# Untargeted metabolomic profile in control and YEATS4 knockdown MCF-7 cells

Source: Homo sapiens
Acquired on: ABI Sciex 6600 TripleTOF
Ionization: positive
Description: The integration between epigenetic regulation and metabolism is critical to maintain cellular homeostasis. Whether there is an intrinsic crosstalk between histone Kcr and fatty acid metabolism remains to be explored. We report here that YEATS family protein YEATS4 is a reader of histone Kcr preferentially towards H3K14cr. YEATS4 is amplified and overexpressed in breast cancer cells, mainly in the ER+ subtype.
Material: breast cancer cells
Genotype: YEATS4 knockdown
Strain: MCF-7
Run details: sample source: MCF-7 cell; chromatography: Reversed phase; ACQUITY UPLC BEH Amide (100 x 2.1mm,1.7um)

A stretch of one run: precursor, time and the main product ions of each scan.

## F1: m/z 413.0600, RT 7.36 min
41.0395 15
69.0361 29
97.0307 100
104.1117 15
123.0588 74
128.0743 15
136.0549 15
147.0857 15
157.9877 15
205.1606 15
217.1034 15
232.1230 15
244.0532 15
258.1327 15

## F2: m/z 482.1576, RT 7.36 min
72.0792 50
84.8757 50
97.0349 50
110.0740 50
115.0613 50
123.0556 50
126.0608 50
128.9681 50
133.0651 100
141.1039 50
148.0451 100
336.1614 100
384.0125 100
482.1582 100

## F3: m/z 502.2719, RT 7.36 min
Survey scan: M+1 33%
70.0675 20
116.0736 40
127.0030 20
144.9240 20
148.0451 20
185.0885 40
187.1476 20
199.1046 20
204.0891 20
244.1805 60
276.1384 40
387.2165 100
484.2712 40
485.2614 40

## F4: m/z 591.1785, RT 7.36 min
86.0932 15
112.0557 15
114.9860 15
123.0619 15
171.0798 45
244.0224 15
288.6975 15
297.1664 15
331.0866 15
384.0648 15
387.2137 15
421.0929 15
573.1382 30
591.1771 100

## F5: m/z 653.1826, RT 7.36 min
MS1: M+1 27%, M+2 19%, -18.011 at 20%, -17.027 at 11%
102.0457 3
130.0524 6
170.0336 3
171.0779 37
227.0614 3
243.0552 10
347.1126 6
349.1290 10
384.0758 6
421.1015 10
487.1238 6
591.1771 100
591.3103 6
653.1768 10

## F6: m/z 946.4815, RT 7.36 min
79.9478 5
204.0931 5
204.9795 5
274.1546 5
281.8520 5
349.1264 5
371.6951 5
477.2303 5
505.1286 5
511.6180 5
591.1805 16
686.1122 11
813.4015 11
946.4803 100

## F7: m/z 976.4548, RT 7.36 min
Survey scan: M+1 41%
121.0822 50
171.0926 50
283.7497 100
288.1724 50
354.1837 50
369.1309 50
404.7614 50
431.2295 50
449.2006 50
459.1861 50
493.4127 50
498.7621 50
715.0809 100
946.4847 100

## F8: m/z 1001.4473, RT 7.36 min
224.9549 25
291.1599 25
489.4498 25
502.2079 25
502.4977 25
502.7120 25
516.2313 25
517.2376 25
538.2249 50
548.2250 25
580.8146 25
927.9073 50
976.4561 100
976.8646 50

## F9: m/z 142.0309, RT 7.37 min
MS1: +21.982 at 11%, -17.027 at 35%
42.0349 3
43.9217 3
44.0513 100
82.9755 3

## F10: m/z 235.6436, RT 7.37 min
44.0522 3
56.0501 3
70.0676 34
72.0829 100
82.0665 3
84.0827 37
84.8848 3
95.0599 3
98.0677 4
101.0742 3
123.0526 3
129.1039 21
130.0606 3
153.8622 3

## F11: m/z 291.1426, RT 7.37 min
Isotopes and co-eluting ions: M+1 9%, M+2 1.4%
70.0664 100
88.0419 25
112.0885 5
113.0727 7
115.0901 12
116.0737 57
131.0497 5
133.0960 4
134.0462 8
158.0992 5
159.0832 13
176.0716 22
246.1149 15
291.1410 7

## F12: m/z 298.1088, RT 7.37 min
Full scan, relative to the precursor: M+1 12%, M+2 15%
61.0142 16
70.0664 80
74.0227 11
88.0406 29
111.0450 11
115.0871 16
116.0737 100
131.0465 16
136.0681 77
136.9384 16
159.0796 21
176.0734 41
246.1259 21
291.1338 21
